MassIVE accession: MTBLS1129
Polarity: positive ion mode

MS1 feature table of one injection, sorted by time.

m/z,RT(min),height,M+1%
282.903,3.81,4.0e3,-
204.174,3.82,6.9e3,-
156.041,3.82,1.0e4,-
126.991,3.83,5.3e3,-
844.249,3.83,3.9e3,-
676.796,3.83,5.4e3,61
315.179,3.83,4.7e3,-
657.824,3.83,3.6e3,67
218.977,3.85,3.7e3,-
732.551,3.85,5.4e3,51
257.979,3.85,4.5e3,-
398.762,3.86,6.6e3,49
257.975,3.86,4.4e3,-
361.201,3.86,4.0e3,-
576.375,3.86,1.4e4,30
756.451,3.86,8.7e3,43
754.527,3.87,3.8e3,-
758.568,3.88,1.7e4,47
714.723,3.89,5.6e3,98
478.328,3.90,4.8e3,-
784.581,3.91,7.1e3,-
255.010,3.93,4.0e3,-
272.936,3.94,8.9e3,-
785.593,3.94,7.0e3,-
780.549,3.94,4.5e3,-
273.951,3.94,4.1e3,-
412.777,3.94,3.7e3,-
782.564,3.95,7.1e3,-
883.538,3.95,4.3e3,-
810.596,3.96,3.9e3,-
126.994,3.97,4.2e3,-
399.769,3.97,8.0e3,-
257.979,3.98,4.0e3,-
787.602,3.98,4.5e3,-
760.582,3.99,2.3e4,37
126.990,3.99,4.8e3,-
272.933,3.99,7.8e3,-
188.919,4.01,1.4e4,-
318.878,4.01,1.2e4,-
273.955,4.01,9.6e3,-
229.144,4.01,4.8e3,-
786.598,4.02,9.5e3,-
808.585,4.02,3.9e3,-
255.945,4.04,1.5e4,-
759.570,4.04,4.3e3,-
256.954,4.05,3.8e3,-
595.169,4.05,3.6e3,-
218.974,4.06,3.5e3,-
603.979,4.06,4.7e3,-
603.777,4.06,3.8e3,-
604.176,4.06,3.5e3,-
611.787,4.07,4.7e3,-
612.982,4.07,4.5e3,-
810.593,4.07,3.9e3,-
611.988,4.07,3.6e3,-
620.593,4.07,5.3e3,-
621.784,4.07,4.5e3,-
620.792,4.07,3.7e3,-
621.584,4.08,6.1e3,-
629.395,4.08,5.5e3,-
630.587,4.08,4.8e3,-
630.390,4.08,5.1e3,-
639.193,4.08,5.0e3,-
638.405,4.08,4.4e3,-
638.205,4.09,4.8e3,-
639.396,4.09,4.6e3,-
638.995,4.09,3.6e3,-
648.003,4.09,5.8e3,-
648.201,4.09,5.4e3,60
647.012,4.09,5.1e3,-
647.213,4.09,4.8e3,-
655.817,4.10,5.3e3,-
551.170,4.10,3.9e3,-
647.804,4.10,3.7e3,-
427.267,4.10,8.9e3,-
665.612,4.10,6.7e3,-
657.002,4.10,4.8e3,-
657.801,4.10,3.9e3,-
656.602,4.10,3.5e3,-
815.269,4.10,3.5e3,-
557.684,4.11,5.6e3,-
664.619,4.11,5.3e3,-
664.821,4.11,5.2e3,-
665.813,4.11,5.1e3,-
564.851,4.11,5.1e3,100
788.616,4.11,4.8e3,-
673.626,4.11,4.6e3,-
557.515,4.11,4.1e3,115
665.413,4.11,3.9e3,-
666.604,4.11,3.7e3,-
565.354,4.11,3.7e3,-
572.355,4.12,7.8e3,59
674.414,4.12,5.6e3,62
565.852,4.12,5.1e3,-
674.617,4.12,4.7e3,-
564.360,4.12,3.6e3,-
732.408,4.12,7.1e3,-
682.230,4.12,4.7e3,-
732.743,4.12,4.7e3,-
683.420,4.12,4.6e3,-
684.216,4.12,4.1e3,-
682.434,4.12,4.1e3,-
673.420,4.12,3.9e3,-
683.022,4.12,3.8e3,-
674.215,4.12,3.6e3,-
848.533,4.12,3.6e3,-
296.116,4.13,8.6e3,-
579.862,4.13,5.8e3,-
692.028,4.13,5.4e3,-
579.040,4.13,5.3e3,-
580.686,4.13,4.9e3,-
572.189,4.13,4.5e3,131
691.032,4.13,4.2e3,-
587.860,4.13,5.3e3,68
776.089,4.13,5.2e3,129
586.205,4.13,5.2e3,60
701.033,4.13,5.0e3,-
586.867,4.13,4.6e3,169
699.844,4.13,4.3e3,-
578.866,4.13,4.2e3,82
700.042,4.13,4.1e3,-
692.231,4.13,4.1e3,-
594.537,4.14,7.6e3,-
299.109,4.14,7.2e3,-
587.029,4.14,7.1e3,-
594.369,4.14,6.9e3,78
593.710,4.14,5.8e3,84
595.365,4.14,4.9e3,-
708.847,4.14,3.5e3,-
601.706,4.14,8.4e3,-
601.054,4.14,6.2e3,-
595.200,4.14,5.4e3,-
709.840,4.14,4.9e3,-
601.536,4.14,4.3e3,137
717.447,4.14,4.3e3,-
708.650,4.14,3.8e3,-
602.703,4.15,5.4e3,-
608.220,4.15,4.9e3,84
600.884,4.15,4.7e3,-
609.380,4.15,4.1e3,-
727.248,4.15,3.9e3,-
616.551,4.15,6.8e3,-
609.218,4.15,6.3e3,-
617.212,4.15,5.6e3,-
616.382,4.15,5.5e3,-
609.874,4.15,5.2e3,68
603.530,4.15,4.1e3,-
623.888,4.16,5.0e3,-
615.722,4.16,4.9e3,-
615.567,4.16,4.2e3,-
624.714,4.16,4.0e3,-
257.979,4.16,4.0e3,-
631.228,4.16,5.2e3,62
631.068,4.16,5.0e3,-
623.062,4.16,4.0e3,94
375.234,4.17,6.9e3,-
638.565,4.17,5.7e3,-
623.717,4.17,5.3e3,-
638.399,4.17,4.5e3,-
218.977,4.19,3.5e3,-
213.146,4.20,5.5e3,-
272.933,4.21,8.4e3,-
471.183,4.21,1.9e4,20
231.907,4.21,6.8e3,-
357.138,4.21,5.2e3,-
226.182,4.23,5.8e3,-
266.174,4.23,4.9e3,-
307.181,4.25,4.3e3,-
126.995,4.26,4.5e3,-
231.910,4.27,6.6e3,-
272.936,4.27,8.3e3,-
439.163,4.27,6.0e3,-
236.999,4.27,5.9e3,-
188.127,4.28,9.5e3,-
470.136,4.28,6.0e3,-
472.134,4.28,5.4e3,-
292.073,4.28,5.1e3,-
290.075,4.29,1.1e4,-
292.069,4.29,5.0e3,-
398.342,4.29,2.8e4,29
202.217,4.29,1.1e4,16
235.178,4.31,4.9e3,-
272.933,4.32,7.8e3,-
126.990,4.32,4.9e3,-
199.187,4.35,1.1e4,-
262.239,4.35,1.4e4,-
716.456,4.37,3.6e3,-
400.355,4.37,3.6e3,-
257.979,4.38,4.3e3,-
412.285,4.38,1.7e4,27
430.294,4.38,1.4e4,28
504.264,4.38,6.1e3,32
488.294,4.38,4.6e3,-
256.954,4.39,4.1e3,-
226.215,4.39,5.3e3,-
244.225,4.39,5.0e3,-
323.078,4.39,3.6e3,-
163.075,4.40,3.9e3,-
808.587,4.40,3.6e3,-
231.907,4.40,7.3e3,-
229.139,4.40,4.2e3,-
687.643,4.40,3.7e3,-
246.151,4.41,3.0e4,-
255.945,4.41,1.4e4,-
216.098,4.41,6.1e3,-
218.974,4.42,3.7e3,-
181.086,4.43,1.0e4,-
210.185,4.43,4.6e3,-
282.903,4.44,4.0e3,-
257.131,4.46,3.8e3,-
237.002,4.46,5.5e3,-
272.936,4.48,8.7e3,-
126.990,4.49,5.0e3,-
219.899,4.50,3.7e3,-
316.055,4.51,1.7e4,-
188.919,4.51,1.4e4,-
318.877,4.51,1.1e4,-
231.907,4.51,8.9e3,-
100.112,4.51,6.2e3,-
273.951,4.52,3.8e3,-
126.994,4.53,5.2e3,-
199.189,4.53,5.0e3,-
353.144,4.53,4.1e3,-
236.999,4.53,5.6e3,-
261.107,4.54,5.7e3,-
218.974,4.54,3.6e3,-
181.122,4.54,4.5e3,-
557.217,4.56,8.0e3,-
558.226,4.57,5.4e3,-
287.097,4.57,3.9e3,-
287.173,4.60,8.0e3,-
236.999,4.60,6.0e3,-
237.002,4.61,5.3e3,-
255.942,4.61,1.3e4,-
367.135,4.62,8.2e3,-
90.506,4.64,5.2e3,-
250.177,4.65,9.7e3,-
90.526,4.65,5.0e3,-
255.945,4.66,1.3e4,-
218.151,4.66,6.1e3,-
141.982,4.66,5.2e3,-
273.951,4.66,3.5e3,-
301.074,4.67,5.4e3,-
257.975,4.68,4.1e3,-
90.526,4.69,4.8e3,-
177.952,4.70,4.7e3,-
271.188,4.70,1.2e4,-
219.896,4.70,3.8e3,-
82.014,4.71,6.7e3,-
282.903,4.71,4.1e3,-
273.955,4.71,3.7e3,-
247.176,4.72,5.6e3,-
260.169,4.73,7.1e3,-
292.149,4.73,2.4e4,15
256.954,4.73,4.0e3,-
278.027,4.75,3.7e3,-
255.010,4.76,3.8e3,-
273.951,4.76,3.7e3,-
255.942,4.77,1.3e4,-
359.289,4.78,5.6e3,-
206.189,4.78,3.6e3,-
260.169,4.79,1.2e4,-
761.584,4.79,4.6e3,35
355.261,4.83,1.1e4,-
353.157,4.83,6.0e3,17
373.272,4.83,4.0e3,-
790.558,4.83,3.6e3,-
255.942,4.85,1.3e4,-
239.966,4.85,9.1e3,-
309.130,4.86,1.3e4,16
282.907,4.86,4.0e3,-
255.157,4.87,4.6e3,-
255.153,4.87,4.0e3,-
273.951,4.88,3.5e3,-
257.975,4.88,4.0e3,-
603.534,4.89,3.6e3,-
158.961,4.89,1.2e4,-
350.139,4.89,4.1e3,-
256.263,4.90,4.6e3,-
414.299,4.90,2.1e4,25
605.544,4.90,5.0e3,-
130.966,4.91,2.8e4,4
301.283,4.91,4.0e3,-
288.287,4.93,1.0e4,20
208.943,4.93,7.2e3,-
282.903,4.93,4.3e3,-
318.300,4.93,3.7e3,-
272.933,4.95,1.0e4,-
257.979,4.95,3.7e3,-
255.945,4.95,1.3e4,-
344.220,4.96,8.9e3,-
219.896,4.97,3.7e3,-
288.291,4.98,1.7e4,-
385.305,4.98,6.4e3,-
257.975,4.98,3.9e3,-
245.077,4.99,6.9e3,-
432.308,5.01,4.3e3,-
318.878,5.01,1.4e4,-
188.918,5.01,1.3e4,-
231.908,5.01,1.1e4,-
101.949,5.01,1.0e4,-
280.097,5.01,8.1e3,-
100.111,5.01,6.3e3,-
77.038,5.01,5.7e3,-
216.951,5.01,3.5e3,-
414.299,5.02,2.2e4,28
255.942,5.02,1.5e4,-
488.267,5.02,4.2e3,-
472.304,5.02,4.0e3,-
126.101,5.02,3.9e3,-
239.966,5.03,9.7e3,-
219.899,5.03,3.5e3,-
255.945,5.04,1.4e4,-
260.235,5.04,4.0e3,-
200.236,5.06,2.7e4,13
443.235,5.09,4.1e3,-
244.264,5.10,5.2e3,-
535.205,5.11,1.8e4,24
318.107,5.11,1.2e4,-
272.936,5.11,8.8e3,-
318.104,5.11,1.2e4,16
282.903,5.12,4.1e3,-
218.151,5.13,5.8e3,-
254.249,5.14,1.1e4,15
229.139,5.15,4.4e3,-
219.899,5.15,3.5e3,-
214.252,5.16,1.1e4,-
348.988,5.16,6.8e3,-
350.985,5.16,6.5e3,-
327.008,5.16,4.0e3,-
475.240,5.17,5.4e3,-
329.003,5.17,3.9e3,-
251.000,5.17,3.6e3,-
226.628,5.17,3.6e3,42
355.263,5.18,2.5e4,-
244.638,5.18,6.4e3,-
236.133,5.18,6.3e3,-
274.182,5.18,4.4e3,-
337.252,5.18,4.3e3,-
226.625,5.18,3.7e3,41
470.260,5.18,7.7e3,23
419.242,5.19,7.5e3,21
356.272,5.19,6.8e3,-
256.299,5.19,6.7e3,21
255.942,5.19,1.4e4,-
289.104,5.20,4.4e3,-
288.291,5.20,6.6e3,23
228.267,5.21,6.4e3,-
177.953,5.21,4.9e3,-
344.278,5.23,8.9e3,20
272.936,5.23,9.2e3,-
257.975,5.25,3.7e3,-
255.945,5.27,1.4e4,-
238.216,5.27,7.5e3,-
229.139,5.27,4.1e3,-
839.665,5.28,8.0e3,-
839.265,5.28,8.0e3,24
839.861,5.28,6.0e3,-
847.250,5.28,4.9e3,-
840.069,5.28,3.7e3,-
839.463,5.28,9.2e3,-
847.047,5.28,5.9e3,-
846.852,5.28,4.5e3,-
847.453,5.28,4.3e3,-
174.127,5.32,2.8e4,13
298.273,5.32,1.1e4,19
320.253,5.32,4.9e3,25
256.954,5.33,4.0e3,-
219.896,5.33,3.6e3,-
324.235,5.34,2.4e4,17
167.548,5.34,4.7e3,-
209.190,5.34,4.0e3,-
218.151,5.35,5.5e3,-
255.942,5.36,1.4e4,-
126.989,5.36,5.7e3,-
603.532,5.36,4.8e3,-
453.172,5.36,4.7e3,21
257.979,5.39,3.7e3,-
225.911,5.39,4.4e3,-
231.907,5.40,6.6e3,-
282.903,5.40,4.6e3,-
415.210,5.41,8.9e3,23
514.317,5.41,4.1e3,-
437.192,5.41,2.7e4,23
358.294,5.41,1.7e4,22
453.167,5.42,8.0e3,28
237.002,5.42,5.2e3,-
268.264,5.43,9.5e3,-
429.368,5.43,2.5e4,24
790.558,5.43,3.8e3,-
236.999,5.44,4.9e3,-
346.197,5.44,2.1e4,20
159.076,5.45,1.2e4,-
325.138,5.45,1.2e4,17
307.128,5.45,1.2e4,-
482.322,5.45,9.0e3,33
459.634,5.45,8.4e3,-
521.218,5.45,7.7e3,29
475.440,5.45,3.6e3,-
703.568,5.46,3.6e3,-
